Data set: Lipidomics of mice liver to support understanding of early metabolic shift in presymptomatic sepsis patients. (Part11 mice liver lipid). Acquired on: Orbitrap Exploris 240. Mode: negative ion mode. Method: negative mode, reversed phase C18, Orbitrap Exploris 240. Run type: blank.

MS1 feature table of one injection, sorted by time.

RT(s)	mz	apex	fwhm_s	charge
936	590.823	2.8e4	4	-
936	315.041	2.6e4	11	-
936	696.860	3.6e4	12	-
936	621.861	3.2e4	22	-
937	342.947	2.8e4	3	-
937	492.821	2.7e4	13	-
938	714.773	3.3e4	11	-
938	767.795	3.2e4	5	-
938	861.788	3.0e4	5	-
938	537.858	2.8e4	15	-
938	494.836	4.1e4	7	-
938	296.951	3.3e4	105	-
938	877.662	3.2e4	17	-
938	315.877	3.1e4	43	-
939	764.848	3.1e4	3	-
939	647.799	2.7e4	7	-
939	688.831	2.5e4	6	-
939	406.880	2.5e4	4	-
939	525.867	2.5e4	9	-
940	838.783	3.6e4	46	-
940	618.844	3.4e4	11	-
940	257.919	3.3e4	64	-
940	208.936	2.9e4	28	-
940	696.784	2.8e4	5	-
940	311.934	2.7e4	20	-
940	808.833	2.7e4	22	-
940	626.794	2.5e4	8	-
940	700.795	3.1e4	13	-
941	233.155	2.7e4	20	-
941	203.060	2.5e4	5	-
941	340.203	3.5e4	21	-
941	286.922	3.2e4	67	-
942	682.818	3.4e4	63	-
942	494.106	3.2e4	43	-
942	782.725	3.0e4	3	-
943	720.789	2.9e4	6	-
943	272.959	2.6e4	21	-
943	506.861	5.0e4	36	-
944	553.838	5.5e4	4	-
944	244.895	3.6e4	11	-
